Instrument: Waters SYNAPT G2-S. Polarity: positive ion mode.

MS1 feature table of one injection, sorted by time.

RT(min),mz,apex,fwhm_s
21.23,472.447,2.6e2,27
21.23,401.218,2.2e2,10
21.23,339.968,2.2e2,19
21.23,129.102,1.7e2,20
21.26,689.195,4.1e2,15
21.26,282.049,3.1e2,24
21.26,530.520,2.9e2,8
21.26,278.950,2.7e2,12
21.26,637.294,1.5e2,17
21.28,785.227,4.3e2,10
21.29,516.537,4.6e2,19
21.29,571.597,2.4e2,43
21.29,346.342,2.0e2,11
21.29,100.971,1.9e2,30
21.29,373.184,1.7e2,23
21.31,356.068,3.5e2,11
21.31,531.527,1.8e2,10
21.33,707.136,3.1e2,9
21.33,837.226,2.7e2,21
21.33,417.032,2.0e2,16
21.33,192.137,1.8e2,10
21.33,539.159,1.6e2,32
21.33,209.010,1.6e2,12
21.34,614.172,3.8e2,4
21.34,376.925,2.2e2,17
21.36,312.360,3.3e2,14
21.36,301.016,2.2e2,16
21.36,327.380,1.9e2,21
21.36,306.303,1.8e2,18
21.36,503.108,1.6e2,19
21.38,422.469,3.7e2,15
21.38,802.250,3.5e2,6
21.38,209.172,2.4e2,11
21.38,176.875,2.2e2,16
21.38,804.237,1.9e2,9
21.40,708.130,3.9e2,28
21.40,365.156,2.9e2,9
21.40,357.063,2.9e2,11
21.40,363.369,2.4e2,37
21.40,200.988,1.7e2,5
21.40,216.940,1.5e2,50
21.41,366.406,3.2e2,16
21.41,394.437,2.7e2,24
21.41,266.998,2.3e2,79
21.41,332.305,2.1e2,6
21.41,409.180,2.1e2,9
21.41,392.903,1.6e2,17
21.43,209.154,2.7e2,10
21.43,538.165,2.4e2,7
21.43,280.093,2.2e2,16
21.43,529.512,2.0e2,23
21.43,149.024,1.7e2,31
21.45,708.122,4.4e2,11
21.46,500.480,2.9e2,10
21.46,836.243,2.7e2,10
21.48,706.138,3.4e2,10
21.48,786.225,2.9e2,15
21.48,376.351,1.7e2,12
21.48,204.983,1.6e2,27
21.48,259.937,1.6e2,18
21.50,335.339,4.2e2,24
21.50,415.036,3.2e2,8
21.50,373.184,2.1e2,6
21.53,763.214,3.3e2,33
21.53,523.601,2.6e2,11
21.53,283.046,2.5e2,5
21.54,528.509,3.8e2,14
21.54,101.949,3.7e2,24
21.54,376.929,3.7e2,23
21.54,570.597,3.0e2,12
21.54,342.012,2.9e2,6
21.54,552.631,2.2e2,25
21.54,374.374,2.1e2,35
21.56,191.054,1.8e2,8
21.58,401.211,2.6e2,16
21.58,344.981,2.5e2,13
21.58,345.151,1.9e2,9
21.58,291.993,1.8e2,10
21.58,209.011,1.8e2,19
21.58,663.450,1.7e2,24
21.60,518.941,1.6e2,13
21.61,537.165,4.4e2,18
21.61,240.230,3.2e2,19
21.61,261.127,2.0e2,9
21.61,512.412,1.8e2,5
21.61,214.252,1.7e2,27
21.61,475.465,1.6e2,11
21.63,670.444,1.8e2,9
21.65,404.990,1.7e2,15
21.66,402.406,4.5e2,23
21.66,542.560,3.1e2,12
21.66,230.139,2.6e2,16
21.66,539.158,2.4e2,9
21.66,159.018,2.1e2,28
21.68,474.462,2.4e2,13
21.68,703.497,1.5e2,9
21.68,125.107,1.5e2,13
21.70,460.474,3.8e2,22
21.70,780.132,3.3e2,10
21.70,280.096,2.2e2,5
21.72,570.591,4.4e2,50
21.72,637.301,2.0e2,22
21.72,667.470,1.9e2,7
21.72,306.303,1.8e2,10
21.73,257.969,2.9e2,9
21.73,440.174,1.6e2,36
21.73,639.269,1.6e2,10
21.75,398.974,2.9e2,24
21.77,801.254,3.9e2,6
21.77,261.131,1.6e2,9
21.80,633.111,2.1e2,16
21.80,198.976,2.0e2,17
21.80,332.355,2.0e2,38
21.80,305.156,1.6e2,11
21.81,145.027,2.1e2,14
21.81,632.108,1.9e2,28
21.81,375.212,1.8e2,11
21.81,158.979,1.5e2,17
21.83,294.929,2.8e2,8
21.83,212.238,2.6e2,8
21.83,324.987,2.3e2,11
21.85,837.224,3.1e2,27
21.85,429.235,1.6e2,25
21.87,368.421,2.7e2,7
21.87,231.248,1.6e2,6
21.88,414.947,3.8e2,22
21.88,143.038,3.6e2,9
21.90,708.121,3.4e2,14
21.90,242.282,2.4e2,14
21.90,503.108,2.2e2,8
21.90,460.481,2.1e2,11
21.92,376.353,3.1e2,12
21.92,283.046,1.8e2,12
21.92,392.903,1.6e2,23
21.92,297.044,1.5e2,23
21.93,400.981,1.9e2,25
21.93,144.101,1.8e2,16
21.95,277.103,2.4e2,27
21.95,357.060,2.3e2,7
21.95,503.332,1.9e2,10
21.95,373.182,1.7e2,21
21.97,500.478,2.2e2,10
21.97,281.088,1.7e2,18
21.99,781.154,4.7e2,8
21.99,570.593,4.4e2,26
21.99,786.226,2.5e2,42
21.99,230.138,2.2e2,8
21.99,401.210,2.0e2,9
21.99,158.978,1.9e2,26
21.99,268.975,1.7e2,8
21.99,242.275,1.6e2,8
22.00,689.195,2.5e2,18
22.00,258.962,2.3e2,29
22.00,430.437,2.1e2,23
22.00,139.122,2.1e2,21
22.02,785.218,1.9e2,11
22.02,280.096,1.9e2,18
22.04,342.014,2.6e2,10
22.04,571.594,1.9e2,9
22.07,472.449,2.6e2,32
22.07,158.995,1.6e2,44
22.08,139.914,3.2e2,16
22.08,333.062,1.6e2,8
22.10,324.984,2.1e2,6
22.10,417.031,1.9e2,20
22.12,762.203,4.1e2,9
22.12,371.062,2.2e2,18
22.12,496.950,1.8e2,7
22.12,398.977,1.7e2,7
22.13,202.968,1.5e2,5
22.15,570.602,2.9e2,7
22.15,332.353,2.3e2,12
22.17,538.164,2.3e2,13
22.17,783.151,2.2e2,8
22.17,266.999,1.9e2,22
22.17,161.981,1.6e2,15
22.17,149.023,1.6e2,20
22.19,528.515,2.3e2,16
22.19,453.208,2.3e2,16
22.19,552.631,2.1e2,32
22.19,180.980,2.0e2,9
22.19,539.158,1.8e2,12
22.20,221.083,2.1e2,41
22.22,503.107,2.3e2,25
22.22,530.521,2.3e2,10
22.24,242.984,3.9e2,11
22.24,488.507,3.7e2,14
22.24,418.235,2.4e2,9
22.24,531.525,2.2e2,17
22.24,357.011,2.0e2,27
22.24,268.976,1.8e2,11
22.25,262.979,4.2e2,39
22.25,416.033,3.6e2,9
22.25,357.068,2.5e2,10
22.25,200.988,2.1e2,8
22.27,344.983,2.2e2,29
22.27,198.975,2.0e2,13
22.27,663.451,1.6e2,21
22.29,709.119,2.2e2,19
22.31,155.974,2.4e2,16
22.31,332.306,1.9e2,27
22.31,523.597,1.8e2,6
22.33,530.528,3.9e2,11
22.33,429.085,3.0e2,8
22.33,142.976,2.8e2,12
22.33,278.955,2.5e2,15
22.33,549.412,1.6e2,12
22.33,280.950,1.5e2,8
22.35,762.223,3.5e2,9
22.35,802.251,3.3e2,11
22.35,529.512,2.6e2,21
22.35,363.372,2.4e2,38
22.35,375.212,2.3e2,18
22.35,100.972,1.5e2,10
22.37,212.236,4.4e2,48
22.37,139.123,1.9e2,23
22.39,278.951,4.7e2,15
22.39,266.997,2.5e2,24
22.39,199.180,1.8e2,24
22.40,333.007,2.0e2,8
22.40,726.227,1.7e2,29
22.42,403.411,2.6e2,20
22.42,217.103,2.5e2,29
22.42,663.448,2.3e2,15
22.42,321.128,2.2e2,27
22.44,836.240,4.1e2,7
22.44,191.054,2.8e2,7
22.44,241.000,2.3e2,10
22.44,221.085,1.7e2,12
22.45,221.083,2.4e2,30
22.45,533.343,2.4e2,10
22.45,344.978,2.4e2,14
22.45,725.221,1.9e2,24
22.45,342.013,1.7e2,4
22.45,727.223,1.7e2,8
22.45,618.345,1.5e2,19
22.47,182.190,4.1e2,16
22.47,460.481,3.7e2,6
22.47,709.123,2.7e2,21
22.47,326.965,2.5e2,35
22.47,301.018,2.4e2,17
22.47,306.306,2.4e2,22
22.47,149.023,2.0e2,8
22.47,145.027,1.6e2,21
22.49,837.233,3.3e2,15
22.49,209.152,2.8e2,13
22.49,209.172,2.4e2,48
22.49,327.380,2.0e2,32
22.49,376.925,1.9e2,7
22.49,373.182,1.8e2,9
22.51,130.159,3.8e2,15
22.51,343.011,2.3e2,5
22.51,207.032,2.2e2,8
22.51,365.159,1.9e2,12
22.51,214.252,1.7e2,33
22.51,227.006,1.7e2,8
22.51,452.914,1.6e2,36
22.52,503.101,2.7e2,4
22.52,417.034,2.6e2,8
22.52,409.182,2.5e2,6
22.52,161.982,1.5e2,20
22.54,241.986,4.1e2,13
22.54,542.562,3.2e2,14
22.54,803.236,2.9e2,14
22.54,394.438,2.5e2,21
22.54,539.162,2.1e2,14
22.54,489.317,1.8e2,23
22.54,165.112,1.7e2,10
22.54,398.970,1.5e2,25
22.56,706.137,3.8e2,14
22.56,631.109,3.2e2,18
22.56,783.137,2.4e2,14
22.56,408.360,1.8e2,31
22.57,322.988,3.7e2,20
22.57,357.063,2.5e2,14
22.57,260.954,1.8e2,14
22.57,342.013,1.7e2,16
22.57,332.990,1.7e2,9
22.60,763.214,3.6e2,35
22.60,418.240,3.0e2,9
22.60,571.598,2.8e2,39
22.60,422.469,2.6e2,31
22.62,344.984,2.3e2,25
22.62,708.114,2.0e2,10
22.62,404.989,1.6e2,14
22.62,141.005,1.5e2,14
22.65,530.526,3.6e2,13
22.65,440.173,2.6e2,20
22.65,688.180,2.5e2,8
22.65,217.104,2.4e2,18
22.65,503.107,2.2e2,12
22.65,230.139,1.9e2,47
22.65,100.970,1.8e2,11
22.65,332.298,1.8e2,8
22.65,165.114,1.7e2,15
22.67,436.941,3.3e2,23
22.67,786.230,2.4e2,15
22.69,280.095,1.8e2,18
22.69,174.090,1.7e2,8
22.71,401.214,3.5e2,17
22.71,357.010,2.1e2,8
22.71,266.995,1.9e2,8
22.72,102.969,4.0e2,44
22.72,360.956,3.9e2,12
22.72,363.371,2.7e2,15
22.72,129.102,2.5e2,14
22.72,368.422,2.0e2,19
22.74,689.189,2.2e2,15
22.74,310.200,1.5e2,9
22.76,782.148,4.2e2,5
22.76,430.087,1.6e2,19
22.77,474.466,4.5e2,10
22.77,783.146,4.1e2,24
22.77,335.340,3.3e2,8
22.77,400.981,1.6e2,21
22.77,306.302,1.5e2,4
22.79,356.068,3.7e2,26
22.79,502.495,2.7e2,19
22.81,708.136,1.9e2,8
22.81,216.941,1.5e2,33
22.83,346.343,2.7e2,9
22.83,209.172,2.3e2,13
22.83,373.183,2.1e2,13
22.83,409.180,1.8e2,19
22.84,688.204,4.8e2,8
22.84,614.178,2.9e2,9
22.84,332.929,1.9e2,7
22.87,363.376,3.0e2,8
22.87,376.356,2.8e2,45
22.87,803.245,2.3e2,10
22.87,198.975,1.6e2,13
22.87,398.970,1.6e2,12
22.89,182.190,3.5e2,84
22.89,374.376,2.1e2,7
22.89,375.211,2.0e2,5
22.89,242.275,1.9e2,7
22.91,346.309,1.9e2,13
22.92,688.185,3.3e2,8
22.92,321.130,3.1e2,16
22.92,171.148,2.5e2,13
22.92,271.165,1.6e2,9
22.94,242.283,2.9e2,10
22.94,326.963,2.2e2,26
22.94,523.597,1.7e2,11
22.96,357.066,2.7e2,28
22.96,783.135,2.4e2,15
22.96,539.161,2.1e2,14
22.96,403.411,1.6e2,11
22.97,376.930,3.5e2,23
22.97,763.220,2.6e2,11
22.97,637.303,2.2e2,13
22.97,408.360,2.0e2,14
22.97,260.957,1.9e2,18
22.97,232.919,1.7e2,23
22.99,802.231,3.3e2,8
22.99,169.133,3.0e2,24
22.99,144.101,1.9e2,14
22.99,360.332,1.7e2,18
23.01,522.593,4.6e2,9
23.01,280.095,2.4e2,15
23.01,663.449,1.8e2,45
23.03,181.169,3.5e2,6
23.03,171.150,1.7e2,11
23.03,158.978,1.7e2,31
23.03,333.026,1.6e2,7
23.04,360.956,4.5e2,33
23.04,420.967,3.6e2,32
23.04,542.562,2.2e2,11
23.04,837.231,2.2e2,6
23.04,332.306,2.2e2,17
23.04,191.055,1.8e2,8
23.04,373.183,1.8e2,7
23.06,401.214,4.9e2,25
23.06,261.130,2.6e2,8
23.06,321.127,2.0e2,13
23.06,591.379,1.7e2,9
23.06,726.226,1.6e2,29
23.08,522.599,2.7e2,9
23.08,332.355,1.9e2,15
23.08,526.428,1.6e2,9
23.08,226.010,1.6e2,5
23.09,763.210,2.2e2,10
23.11,708.128,3.8e2,10
23.11,194.152,3.8e2,21
23.11,226.179,3.6e2,14
23.11,488.503,3.2e2,7
23.11,277.107,2.6e2,8
23.11,342.016,1.9e2,8
23.11,365.155,1.8e2,8
23.11,376.353,1.8e2,14
23.11,374.376,1.6e2,7
23.11,333.008,1.5e2,7
23.14,144.031,3.9e2,52
23.14,613.188,3.5e2,8
23.16,436.944,2.9e2,7
23.16,422.468,2.6e2,31
23.16,725.224,2.5e2,28
23.16,240.231,2.4e2,41
23.16,430.439,2.4e2,13
23.16,277.102,1.9e2,29
